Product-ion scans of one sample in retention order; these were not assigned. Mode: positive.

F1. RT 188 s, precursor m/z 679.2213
data <- data.frame(productMz = c(365.133, 337.102, 338.103, 366.141, 367.137, 103.020, 629.352, 365.185, 335.173, 181.045, 145.061, 223.099, 105.033, 301.103),
  int = c(100, 82, 25, 24, 13, 12, 11, 10, 9, 8, 6, 5, 5, 5))

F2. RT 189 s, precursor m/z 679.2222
data <- data.frame(productMz = c(365.133, 337.102, 366.139, 335.184, 338.107, 351.172, 185.151, 367.204, 365.189, 181.046, 339.110, 297.196, 441.245, 462.669),
  int = c(100, 100, 18, 9, 9, 8, 7, 7, 7, 6, 5, 4, 4, 4))

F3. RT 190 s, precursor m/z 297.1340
data <- data.frame(productMz = c(133.062, 107.048, 177.088, 105.031, 257.244, 191.102, 193.119, 99.043, 275.264, 203.082, 123.040, 161.132, 135.078, 295.148),
  int = c(100, 57, 56, 32, 30, 21, 20, 18, 18, 17, 15, 15, 14, 14))

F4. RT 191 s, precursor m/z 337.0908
data <- data.frame(productMz = c(335.180, 335.145, 285.150, 303.190, 273.061, 211.122, 246.030, 223.128, 107.056, 141.092, 213.108, 240.245, 243.126, 163.076),
  int = c(100, 17, 11, 10, 7, 7, 6, 6, 6, 6, 6, 6, 6, 6))

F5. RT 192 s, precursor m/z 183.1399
data <- data.frame(productMz = c(156.136, 181.047, 157.140, 153.052, 137.096, 154.058, 141.962, 119.000, 169.089, 175.088, 117.963, 113.964),
  int = c(100, 33, 13, 10, 6, 6, 4, 4, 4, 3, 3, 3))

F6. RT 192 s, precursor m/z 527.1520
data <- data.frame(productMz = c(181.048, 343.100, 185.079, 199.058, 153.052, 182.051, 325.089, 140.045, 154.059, 344.105, 125.059, 275.089),
  int = c(100, 21, 19, 12, 12, 9, 8, 6, 6, 5, 4, 3))

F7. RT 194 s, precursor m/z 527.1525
data <- data.frame(productMz = c(181.048, 343.100, 185.077, 153.053, 182.051, 199.058, 125.058, 325.090, 233.078, 139.036, 154.059, 344.106, 140.048, 319.115),
  int = c(100, 25, 21, 18, 12, 10, 9, 7, 7, 6, 6, 6, 5, 4))

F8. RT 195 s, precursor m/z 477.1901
data <- data.frame(productMz = c(297.145, 279.136, 280.140, 298.149, 237.088, 212.079, 223.072, 199.074, 251.105, 281.135, 219.076, 321.143, 220.083, 238.097),
  int = c(100, 49, 23, 18, 12, 12, 11, 10, 7, 6, 6, 6, 6, 6))

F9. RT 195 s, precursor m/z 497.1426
data <- data.frame(productMz = c(151.037, 185.079, 313.089, 169.048, 295.079, 297.146, 152.041, 337.099, 314.093, 279.135, 154.059, 153.048, 186.082, 253.068),
  int = c(100, 30, 22, 20, 18, 14, 14, 13, 13, 9, 8, 6, 5, 5))

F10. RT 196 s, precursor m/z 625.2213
data <- data.frame(productMz = c(181.047, 265.142, 343.101, 199.057, 153.052, 182.049, 266.144, 344.104, 337.104, 247.132, 151.071, 325.090, 151.037, 313.149),
  int = c(100, 57, 31, 21, 9, 9, 9, 8, 7, 6, 6, 6, 5, 5))

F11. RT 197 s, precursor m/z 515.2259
data <- data.frame(productMz = c(191.141, 133.098, 145.046, 209.151, 307.100, 137.094, 192.144, 271.078, 289.092, 107.084, 163.058, 337.101, 461.221, 353.195),
  int = c(100, 18, 16, 14, 14, 14, 8, 8, 8, 7, 7, 7, 6, 6))

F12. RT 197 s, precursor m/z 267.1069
data <- data.frame(productMz = c(265.137, 233.151, 190.091, 148.979, 245.051, 126.053, 127.115, 135.047, 149.059, 198.070, 204.055, 179.104, 218.091, 247.081),
  int = c(100, 55, 50, 47, 45, 43, 43, 43, 43, 43, 43, 42, 42, 42))

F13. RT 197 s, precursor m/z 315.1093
data <- data.frame(productMz = c(149.057, 105.032, 177.091, 150.061, 313.158, 299.147, 207.099, 197.116, 281.136, 279.196, 179.107, 106.036, 125.095, 137.095),
  int = c(100, 32, 18, 17, 10, 9, 8, 7, 7, 7, 7, 7, 7, 6))

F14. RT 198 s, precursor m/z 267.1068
data <- data.frame(productMz = c(265.137, 245.041, 249.153, 191.103, 249.105, 229.072, 167.099, 231.099, 203.142, 175.072, 189.084, 105.061, 210.089, 128.063),
  int = c(100, 34, 32, 30, 27, 25, 23, 21, 21, 19, 19, 19, 19, 17))

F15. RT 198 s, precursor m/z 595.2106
data <- data.frame(productMz = c(265.141, 151.037, 313.091, 251.158, 365.132, 169.049, 251.122, 337.103, 187.111, 283.145, 296.083, 367.145, 279.156, 327.116),
  int = c(100, 75, 67, 35, 31, 25, 20, 17, 16, 15, 15, 15, 15, 15))

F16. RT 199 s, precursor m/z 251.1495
data <- data.frame(productMz = c(249.110, 233.148, 105.029, 185.105, 183.077, 215.188, 111.079, 179.101, 152.059, 163.109, 167.103, 175.108, 170.060, 199.141),
  int = c(100, 95, 87, 87, 74, 68, 66, 66, 63, 63, 63, 63, 61, 61))

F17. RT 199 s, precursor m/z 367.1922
data <- data.frame(productMz = c(365.133, 365.190, 309.163, 251.123, 243.095),
  int = c(100, 11, 11, 7, 3))

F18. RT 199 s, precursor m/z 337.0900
data <- data.frame(productMz = c(335.179, 279.113, 109.062, 221.078, 225.124, 145.066, 204.058, 106.031, 169.086, 195.096, 242.850, 91.058, 99.045, 218.100),
  int = c(100, 24, 16, 15, 15, 14, 13, 13, 11, 10, 10, 10, 10, 10))

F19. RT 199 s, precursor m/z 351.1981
data <- data.frame(productMz = c(349.196, 226.117, 195.077, 271.217, 297.189, 334.205, 113.132, 333.198, 108.990, 175.093, 207.137, 321.109, 152.030, 183.104),
  int = c(100, 26, 25, 25, 25, 25, 24, 24, 22, 22, 22, 22, 21, 21))

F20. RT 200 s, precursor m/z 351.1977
data <- data.frame(productMz = c(349.192, 349.157, 333.199, 185.089, 179.101, 235.095, 334.208, 208.103, 97.938, 133.086, 189.127, 314.154, 328.065, 133.010),
  int = c(100, 87, 47, 38, 35, 35, 32, 31, 30, 27, 27, 26, 26, 25))

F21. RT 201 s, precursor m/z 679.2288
data <- data.frame(productMz = c(365.134, 337.101, 366.135, 367.138, 338.104, 367.204, 197.077, 677.356, 161.091, 336.186, 361.154, 365.192, 351.180, 331.106),
  int = c(100, 55, 32, 13, 10, 10, 9, 7, 6, 6, 5, 5, 5, 5))

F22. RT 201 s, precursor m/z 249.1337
data <- data.frame(productMz = c(199.068, 186.086, 233.104, 233.070, 247.132, 180.183, 105.031, 165.123, 113.096, 209.076, 145.062, 148.116, 194.095, 213.140),
  int = c(100, 77, 77, 74, 74, 72, 69, 67, 64, 64, 59, 59, 59, 59))

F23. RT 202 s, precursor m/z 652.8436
data <- data.frame(productMz = c(337.102, 338.105, 337.135, 644.367, 365.138, 355.168, 650.383, 163.070, 339.112, 335.172, 105.069, 306.133, 336.083, 159.074),
  int = c(100, 33, 13, 7, 6, 6, 6, 5, 5, 5, 4, 4, 4, 4))

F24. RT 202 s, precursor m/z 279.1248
data <- data.frame(productMz = c(237.087, 211.074, 225.090, 232.165, 107.048, 251.101, 277.103, 116.060, 128.060, 233.164, 103.051, 115.050, 212.077, 117.069),
  int = c(100, 87, 65, 55, 34, 29, 28, 23, 23, 23, 22, 21, 20, 18))

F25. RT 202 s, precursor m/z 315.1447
data <- data.frame(productMz = c(149.058, 279.136, 105.031, 211.072, 280.138, 225.089, 177.088, 237.089, 150.060, 297.143, 253.114, 107.047, 241.082, 212.074),
  int = c(100, 88, 38, 37, 25, 19, 18, 16, 15, 15, 12, 10, 10, 8))

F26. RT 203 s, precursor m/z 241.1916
data <- data.frame(productMz = c(123.118, 163.070, 191.059, 225.146, 239.235, 105.031, 223.125, 218.098, 177.061, 218.062, 137.095, 181.118, 203.102, 216.143),
  int = c(100, 94, 63, 60, 60, 56, 55, 50, 45, 45, 44, 44, 44, 44))

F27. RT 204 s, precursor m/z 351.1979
data <- data.frame(productMz = c(349.195, 307.142, 235.096, 289.126, 191.050, 349.161, 271.119, 249.156, 160.114, 247.101, 109.064, 110.065, 127.113, 209.076),
  int = c(100, 59, 35, 35, 29, 29, 27, 26, 24, 24, 23, 22, 22, 22))

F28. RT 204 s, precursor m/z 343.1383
data <- data.frame(productMz = c(163.073, 105.032, 164.076, 185.108, 109.061, 325.200, 122.989, 275.194, 125.059),
  int = c(100, 39, 11, 6, 4, 4, 3, 3, 3))

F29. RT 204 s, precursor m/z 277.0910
data <- data.frame(productMz = c(275.122, 179.000, 211.087, 262.135, 245.946, 115.073, 123.077, 128.058, 150.133, 107.045, 127.072, 171.135, 259.145, 131.079),
  int = c(100, 66, 48, 48, 43, 42, 38, 38, 38, 37, 37, 37, 37, 35))

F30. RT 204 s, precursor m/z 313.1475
data <- data.frame(productMz = c(149.058, 105.031, 177.088, 279.165, 291.127, 125.092, 311.103, 278.176, 222.102, 279.190, 311.140, 107.047, 297.203, 171.100),
  int = c(100, 21, 9, 6, 4, 4, 4, 4, 3, 3, 3, 3, 3, 3))

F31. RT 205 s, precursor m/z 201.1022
data <- data.frame(productMz = c(111.042, 129.053, 101.058, 183.098, 121.051, 155.105, 137.095, 112.044, 95.085, 137.130, 119.050, 184.102, 100.993, 185.013),
  int = c(100, 81, 70, 35, 20, 17, 16, 16, 11, 10, 10, 10, 9, 9))

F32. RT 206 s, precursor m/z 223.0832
data <- data.frame(productMz = c(159.062, 193.097, 213.076, 189.067, 149.095, 209.076, 93.067, 116.019, 163.111, 202.109, 119.081, 165.088, 111.077, 116.049),
  int = c(100, 93, 93, 89, 86, 86, 82, 82, 82, 82, 79, 79, 75, 75))

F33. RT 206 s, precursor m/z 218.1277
data <- data.frame(productMz = c(201.110, 111.043, 129.052, 183.098, 202.113, 105.031, 147.065, 203.026, 130.057, 215.019, 101.059, 129.007, 172.078, 141.024),
  int = c(100, 27, 25, 19, 15, 7, 7, 7, 6, 6, 5, 5, 5, 4))

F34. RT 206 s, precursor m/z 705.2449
data <- data.frame(productMz = c(365.133, 181.047, 343.098, 199.056, 366.135, 221.112, 343.151, 182.049, 544.187, 163.069, 346.168, 123.041, 105.032, 138.065),
  int = c(100, 60, 39, 15, 15, 14, 9, 9, 8, 7, 7, 6, 6, 6))

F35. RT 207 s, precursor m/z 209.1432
data <- data.frame(productMz = c(165.125, 149.057, 153.089, 105.031, 109.100, 151.111, 133.101, 173.132, 127.074, 149.096, 123.079, 166.128, 99.042, 149.130),
  int = c(100, 46, 45, 34, 18, 18, 16, 15, 15, 14, 13, 13, 11, 11))

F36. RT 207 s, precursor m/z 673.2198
data <- data.frame(productMz = c(151.037, 313.089, 181.047, 137.057, 169.047, 343.098, 152.040, 327.154, 314.089, 345.168, 295.081, 199.058, 328.165, 331.155),
  int = c(100, 68, 38, 22, 18, 17, 15, 14, 13, 12, 12, 10, 10, 8))

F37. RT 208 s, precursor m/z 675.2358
data <- data.frame(productMz = c(151.037, 313.089, 365.133, 169.046, 314.092, 337.103, 327.156, 181.047, 152.040, 345.165, 137.057, 366.135, 295.080, 328.159),
  int = c(100, 92, 31, 19, 17, 15, 11, 9, 9, 7, 7, 6, 6, 6))

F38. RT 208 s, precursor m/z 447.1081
data <- data.frame(productMz = c(249.074, 217.048, 331.115, 173.058, 145.064, 190.058, 332.117, 117.069, 155.060, 383.109, 293.064, 205.084, 272.064, 115.053),
  int = c(100, 55, 33, 18, 17, 16, 16, 15, 15, 14, 13, 12, 12, 12))

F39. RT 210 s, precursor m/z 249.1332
data <- data.frame(productMz = c(247.078, 173.131, 191.109, 182.072, 117.899, 171.065, 229.072, 125.019, 207.117, 225.111, 115.051, 229.111, 233.146, 145.081),
  int = c(100, 93, 64, 62, 57, 57, 55, 52, 52, 52, 50, 50, 50, 48))

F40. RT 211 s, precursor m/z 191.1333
data <- data.frame(productMz = c(133.099, 137.094, 149.129, 173.130, 109.100, 134.102, 147.116, 121.098, 115.054, 107.085, 91.053, 150.134, 105.069, 135.077),
  int = c(100, 29, 27, 16, 16, 14, 10, 10, 8, 8, 7, 7, 6, 6))

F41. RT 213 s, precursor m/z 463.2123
data <- data.frame(productMz = c(307.167, 349.178, 107.047, 283.165, 373.175, 131.047, 187.109, 409.198, 331.168, 350.181, 173.058, 391.186, 145.060, 189.126),
  int = c(100, 97, 90, 75, 48, 40, 39, 38, 38, 38, 31, 29, 24, 21))

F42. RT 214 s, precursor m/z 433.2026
data <- data.frame(productMz = c(307.167, 349.178, 131.047, 361.177, 187.110, 308.167, 107.048, 379.186, 319.168, 173.094, 350.182, 145.064, 305.152, 108.051),
  int = c(100, 42, 40, 37, 34, 28, 26, 18, 16, 15, 14, 14, 13, 13))

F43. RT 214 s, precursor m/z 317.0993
data <- data.frame(productMz = c(149.058, 105.033, 177.088, 299.145, 150.063, 315.181, 295.085, 179.093, 203.888, 209.147, 294.106, 299.185, 230.102, 115.077),
  int = c(100, 33, 19, 14, 13, 9, 6, 6, 6, 6, 6, 6, 6, 5))

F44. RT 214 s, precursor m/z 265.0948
data <- data.frame(productMz = c(205.083, 173.057, 190.060, 217.083, 145.060, 115.053, 116.056, 203.067, 206.088, 174.062, 117.067, 155.054, 235.096, 223.093),
  int = c(100, 45, 33, 31, 21, 14, 11, 10, 10, 10, 10, 9, 9, 8))

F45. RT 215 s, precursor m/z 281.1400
data <- data.frame(productMz = c(211.072, 225.087, 197.057, 221.114, 107.048, 205.060, 239.103, 165.069, 181.066, 235.144, 153.065, 167.080, 132.057, 168.055),
  int = c(100, 37, 36, 22, 18, 14, 14, 13, 12, 11, 10, 10, 10, 10))

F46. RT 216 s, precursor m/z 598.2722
data <- data.frame(productMz = c(184.071, 124.996, 185.075, 209.152, 359.145, 595.295, 308.174, 339.130, 283.142, 333.017, 98.981, 223.046, 333.112, 391.042),
  int = c(100, 16, 12, 10, 10, 10, 9, 9, 8, 8, 8, 8, 8, 8))

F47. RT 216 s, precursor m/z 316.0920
data <- data.frame(productMz = c(149.058, 107.047, 105.032, 133.063, 177.087, 297.144, 165.087, 298.150, 150.060, 106.031, 187.047, 107.070, 191.101, 279.196),
  int = c(100, 36, 28, 28, 26, 16, 9, 9, 9, 6, 5, 4, 4, 4))

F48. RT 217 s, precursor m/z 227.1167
data <- data.frame(productMz = c(163.110, 209.114, 135.115, 210.121, 181.122, 164.112, 149.059, 209.152, 109.098, 107.085, 123.080, 95.085, 121.099, 153.124),
  int = c(100, 72, 42, 41, 36, 17, 16, 13, 12, 12, 11, 11, 11, 10))

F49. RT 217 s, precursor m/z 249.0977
data <- data.frame(productMz = c(196.083, 212.102, 153.089, 217.079, 247.073, 121.102, 195.067, 231.127, 133.102, 225.052, 103.053, 119.046, 238.111, 137.053),
  int = c(100, 93, 90, 87, 83, 80, 77, 77, 73, 73, 70, 70, 70, 67))

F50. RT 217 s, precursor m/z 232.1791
data <- data.frame(productMz = c(106.084, 171.136, 214.179, 127.109, 225.055, 153.128, 213.108, 95.086, 212.076, 105.040, 143.049, 143.088, 188.075, 209.073),
  int = c(100, 34, 23, 11, 11, 10, 9, 8, 8, 7, 7, 7, 7, 7))

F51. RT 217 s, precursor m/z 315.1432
data <- data.frame(productMz = c(149.058, 105.032, 133.063, 177.088, 107.047, 313.159, 106.036, 211.072, 155.105, 150.063, 143.097, 243.089, 239.088, 259.219),
  int = c(100, 40, 18, 18, 17, 11, 8, 7, 7, 6, 5, 5, 5, 5))

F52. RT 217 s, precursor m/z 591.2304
data <- data.frame(productMz = c(365.134, 383.201, 366.135, 349.202, 249.139, 539.328, 582.527, 159.119, 180.108, 109.063, 179.008, 462.275, 93.069, 247.138),
  int = c(100, 15, 15, 14, 14, 11, 10, 9, 9, 9, 9, 9, 9, 9))

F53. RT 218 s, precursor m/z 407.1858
data <- data.frame(productMz = c(251.120, 205.124, 365.129, 123.041, 369.140, 190.075, 157.049, 185.117, 149.025, 183.090, 229.110, 379.198, 235.133, 293.135),
  int = c(100, 60, 58, 50, 45, 44, 42, 42, 40, 40, 40, 40, 39, 39))

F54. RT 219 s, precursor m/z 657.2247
data <- data.frame(productMz = c(181.047, 343.100, 321.145, 182.052, 344.103, 339.162, 199.058, 322.150, 340.161, 107.046, 133.064, 157.063, 307.086, 153.050),
  int = c(100, 36, 13, 12, 9, 9, 8, 6, 6, 6, 6, 5, 5, 5))

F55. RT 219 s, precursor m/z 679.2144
data <- data.frame(productMz = c(365.132, 337.104, 366.139, 338.108, 181.048, 339.111, 365.188, 367.140, 676.239, 337.190, 367.206, 182.050, 239.073, 125.052),
  int = c(100, 56, 28, 22, 12, 10, 10, 10, 10, 9, 7, 6, 5, 5))

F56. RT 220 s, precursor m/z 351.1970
data <- data.frame(productMz = c(349.196, 349.161, 213.106, 317.209, 209.113, 139.071, 195.099, 219.082, 234.119, 151.090, 201.132, 233.186, 105.069, 125.092),
  int = c(100, 36, 30, 24, 24, 23, 18, 14, 14, 14, 14, 14, 13, 13))

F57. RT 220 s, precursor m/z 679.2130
data <- data.frame(productMz = c(365.133, 337.102, 366.134, 338.106, 367.142, 351.211, 265.064, 167.107, 185.130, 479.545, 641.039, 373.108, 139.038, 183.061),
  int = c(100, 80, 46, 14, 9, 8, 7, 6, 6, 6, 6, 5, 5, 5))

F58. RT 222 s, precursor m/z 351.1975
data <- data.frame(productMz = c(349.194, 349.158, 155.105, 193.116, 249.142, 267.156, 272.105, 334.194, 211.092, 157.067, 248.118, 299.133, 135.114, 235.127),
  int = c(100, 48, 42, 40, 35, 34, 30, 30, 28, 27, 27, 27, 26, 26))

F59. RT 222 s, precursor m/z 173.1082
data <- data.frame(productMz = c(155.105, 95.084, 137.094, 109.100, 119.083, 156.108, 113.061, 120.087, 93.072, 138.041, 117.067, 147.075, 107.084, 109.064),
  int = c(100, 42, 32, 24, 22, 17, 11, 10, 8, 7, 7, 7, 6, 6))

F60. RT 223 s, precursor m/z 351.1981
data <- data.frame(productMz = c(349.197, 349.163, 167.108, 335.191, 317.214, 333.199, 211.132, 151.095, 246.086, 304.102, 105.070, 198.143, 257.152, 313.305),
  int = c(100, 32, 9, 9, 9, 9, 9, 8, 8, 8, 7, 7, 7, 7))

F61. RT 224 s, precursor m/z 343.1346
data <- data.frame(productMz = c(163.073, 105.032, 164.078, 311.221, 293.211, 193.158, 327.074, 307.146, 211.167, 341.147, 245.046, 162.123, 139.111, 153.128),
  int = c(100, 44, 12, 8, 6, 6, 6, 5, 5, 4, 4, 4, 4, 4))

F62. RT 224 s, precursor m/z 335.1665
data <- data.frame(productMz = c(149.056, 333.202, 150.061, 317.164, 237.109, 239.180, 278.190, 137.094, 105.031, 281.165, 118.985, 137.054, 253.055, 299.189),
  int = c(100, 49, 48, 48, 47, 29, 28, 27, 26, 26, 24, 24, 24, 24))

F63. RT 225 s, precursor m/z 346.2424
data <- data.frame(productMz = c(311.220, 312.222, 211.166, 293.208, 275.197, 163.072, 164.077, 105.032, 193.155, 106.035, 294.211, 105.067, 227.161, 327.180),
  int = c(100, 75, 56, 55, 42, 34, 31, 29, 18, 16, 16, 15, 14, 13))

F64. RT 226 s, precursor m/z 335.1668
data <- data.frame(productMz = c(149.057, 150.063, 333.205, 106.034, 333.160, 105.031, 293.115, 95.088, 209.084, 267.062, 317.201, 181.110, 260.141, 316.070),
  int = c(100, 39, 39, 38, 29, 26, 24, 21, 21, 20, 20, 19, 19, 19))

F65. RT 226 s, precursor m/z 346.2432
data <- data.frame(productMz = c(311.218, 211.167, 293.209, 163.074, 312.223, 275.198, 164.076, 294.212, 155.104, 127.110, 169.121, 149.092, 194.159, 135.116),
  int = c(100, 64, 56, 33, 27, 26, 23, 21, 14, 12, 11, 10, 9, 8))

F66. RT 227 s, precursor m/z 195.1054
data <- data.frame(productMz = c(193.100, 151.046, 105.030, 183.074, 184.093, 131.077, 133.102, 133.067, 93.084, 115.953, 121.041, 139.050, 125.036, 137.097),
  int = c(100, 95, 70, 63, 63, 60, 60, 54, 51, 51, 51, 51, 49, 49))

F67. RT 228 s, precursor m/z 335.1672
data <- data.frame(productMz = c(150.060, 149.057, 333.159, 333.203, 143.047, 193.096, 135.102, 278.133, 276.207, 325.048, 105.031, 108.087, 121.026, 206.042),
  int = c(100, 68, 41, 33, 25, 25, 24, 22, 22, 22, 21, 21, 21, 21))

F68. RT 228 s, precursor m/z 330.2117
data <- data.frame(productMz = c(149.058, 295.188, 209.115, 105.030, 296.188, 277.174, 121.099, 155.102, 150.060, 313.198, 143.083, 328.682, 109.062, 153.093),
  int = c(100, 62, 50, 28, 23, 19, 13, 11, 10, 10, 9, 8, 8, 7))

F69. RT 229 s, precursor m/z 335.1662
data <- data.frame(productMz = c(150.062, 149.057, 333.168, 333.206, 105.031, 151.062, 156.107, 301.085, 318.212, 308.133, 211.093, 178.076, 254.084, 317.164),
  int = c(100, 71, 51, 50, 47, 42, 42, 36, 30, 28, 27, 26, 26, 26))

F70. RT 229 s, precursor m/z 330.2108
data <- data.frame(productMz = c(149.057, 105.032, 295.189, 150.059, 311.131, 131.084, 209.114, 179.109, 227.126, 239.125, 257.110, 293.171, 163.114, 225.081),
  int = c(100, 27, 16, 12, 11, 10, 10, 8, 6, 5, 5, 5, 5, 5))

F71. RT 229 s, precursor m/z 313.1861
data <- data.frame(productMz = c(149.059, 105.031, 211.070, 275.201, 125.095, 211.163, 293.209, 294.213, 193.156, 261.181, 108.086, 155.107, 295.180, 126.095),
  int = c(100, 26, 16, 15, 15, 13, 10, 9, 9, 8, 7, 7, 6, 6))

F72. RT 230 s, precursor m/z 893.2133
data <- data.frame(productMz = c(249.073, 275.053, 217.047, 293.063, 189.052, 250.076, 276.056, 155.068, 145.063, 331.113, 173.059, 231.064, 411.105, 242.019),
  int = c(100, 82, 42, 40, 17, 16, 15, 14, 14, 14, 11, 11, 7, 5))

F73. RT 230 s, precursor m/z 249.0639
data <- data.frame(productMz = c(217.047, 145.064, 190.059, 115.053, 173.057, 189.053, 174.025, 154.061, 230.144, 131.044, 171.101, 231.066, 233.153, 103.051),
  int = c(100, 49, 38, 38, 29, 29, 26, 20, 19, 18, 17, 17, 16, 15))

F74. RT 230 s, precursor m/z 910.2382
data <- data.frame(productMz = c(447.126, 217.048, 249.073, 469.108, 293.062, 190.060, 145.062, 385.126, 448.128, 189.052, 117.068, 173.057, 464.157, 155.061),
  int = c(100, 47, 47, 40, 32, 29, 26, 23, 23, 21, 18, 16, 14, 9))

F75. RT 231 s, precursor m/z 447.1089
data <- data.frame(productMz = c(249.072, 217.047, 331.117, 173.058, 385.125, 205.084, 115.052, 251.160, 117.069, 145.062, 383.113, 218.051, 123.044, 190.059),
  int = c(100, 92, 49, 39, 32, 23, 22, 22, 20, 19, 18, 17, 16, 15))

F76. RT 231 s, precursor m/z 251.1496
data <- data.frame(productMz = c(249.144, 222.105, 249.017, 129.059, 196.111, 237.076, 115.955, 218.068, 147.116, 163.081, 206.157, 209.061, 139.111, 196.072),
  int = c(100, 72, 35, 34, 34, 34, 32, 32, 31, 31, 31, 31, 30, 30))

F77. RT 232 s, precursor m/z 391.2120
data <- data.frame(productMz = c(373.220, 231.120, 374.223, 355.209, 217.140, 157.085, 389.191, 251.045, 213.108, 201.160, 167.070, 233.075, 356.207, 227.128),
  int = c(100, 32, 30, 26, 18, 17, 14, 13, 12, 9, 8, 8, 8, 7))

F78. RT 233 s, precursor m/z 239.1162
data <- data.frame(productMz = c(163.074, 105.032, 164.076, 106.036),
  int = c(100, 53, 20, 4))

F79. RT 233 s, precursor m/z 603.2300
data <- data.frame(productMz = c(365.133, 366.138, 261.108, 367.141, 367.210),
  int = c(100, 34, 19, 4, 3))

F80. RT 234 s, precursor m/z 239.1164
data <- data.frame(productMz = c(163.074, 105.032, 164.077),
  int = c(100, 41, 18))

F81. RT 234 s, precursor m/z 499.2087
data <- data.frame(productMz = c(261.107, 262.109, 263.113, 376.673, 315.201, 330.931, 360.678, 207.137, 245.094, 259.096, 407.170, 439.234, 483.289, 263.197),
  int = c(100, 17, 10, 8, 8, 7, 7, 7, 7, 7, 7, 7, 7, 6))

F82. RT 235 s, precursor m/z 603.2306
data <- data.frame(productMz = c(365.132, 366.135, 261.107, 358.018, 337.210, 367.136, 132.113, 158.806, 234.048, 195.029, 211.044, 149.085, 190.014, 209.087),
  int = c(100, 45, 13, 7, 6, 6, 6, 6, 6, 5, 5, 5, 5, 5))

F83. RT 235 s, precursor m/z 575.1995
data <- data.frame(productMz = c(337.102, 365.130, 261.110, 338.106, 366.136, 339.109, 233.078, 273.175, 568.177, 289.978, 470.752, 345.131, 227.177, 259.129),
  int = c(100, 50, 24, 20, 9, 9, 8, 8, 8, 8, 8, 7, 7, 7))

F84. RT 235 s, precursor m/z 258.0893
data <- data.frame(productMz = c(163.074, 153.054, 105.032, 256.260, 239.127, 164.074, 106.033, 248.121, 158.083, 243.166, 241.140, 196.064, 114.096, 217.078),
  int = c(100, 28, 26, 26, 25, 23, 19, 18, 17, 16, 16, 15, 14, 14))

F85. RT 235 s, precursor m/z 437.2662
data <- data.frame(productMz = c(435.230, 435.268, 153.096, 240.066, 400.136, 131.052, 196.105, 207.137, 278.186, 323.186, 377.213, 186.110, 277.139, 303.086),
  int = c(100, 85, 19, 19, 19, 18, 18, 18, 18, 18, 18, 17, 17, 17))

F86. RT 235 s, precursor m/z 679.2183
data <- data.frame(productMz = c(365.134, 337.104, 366.137, 338.107, 105.069, 367.144, 181.054, 363.170, 477.288, 524.185, 204.069, 542.333),
  int = c(100, 45, 18, 10, 5, 4, 4, 4, 4, 3, 3, 3))

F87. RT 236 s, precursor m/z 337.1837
data <- data.frame(productMz = c(335.179, 135.114, 335.216, 258.115, 290.218, 143.085, 249.105, 105.067, 107.086, 136.082, 253.141, 181.086, 243.126, 275.190),
  int = c(100, 58, 34, 33, 31, 28, 28, 27, 27, 27, 27, 26, 26, 26))

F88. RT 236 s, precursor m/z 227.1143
data <- data.frame(productMz = c(149.057, 105.032, 184.076, 137.090, 211.129, 109.102, 217.112, 163.056, 205.082, 155.045, 163.033, 163.945, 208.143, 167.063),
  int = c(100, 54, 53, 51, 39, 36, 35, 34, 34, 31, 31, 30, 30, 29))

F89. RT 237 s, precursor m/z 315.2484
data <- data.frame(productMz = c(149.058, 105.032, 177.089, 212.202, 150.062, 213.201, 178.093, 273.095, 106.038, 313.154, 145.045, 161.061, 259.097, 210.123),
  int = c(100, 55, 23, 22, 17, 9, 7, 7, 6, 6, 5, 5, 5, 5))

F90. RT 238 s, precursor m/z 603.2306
data <- data.frame(productMz = c(365.133, 366.136, 261.107, 262.109, 367.135),
  int = c(100, 33, 22, 4, 3))

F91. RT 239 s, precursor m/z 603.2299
data <- data.frame(productMz = c(365.134, 366.135, 261.108, 262.111, 365.185, 367.138),
  int = c(100, 22, 18, 4, 3, 3))

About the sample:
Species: Homo sapiens
Mass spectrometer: maXis
Material: skin swab
Study: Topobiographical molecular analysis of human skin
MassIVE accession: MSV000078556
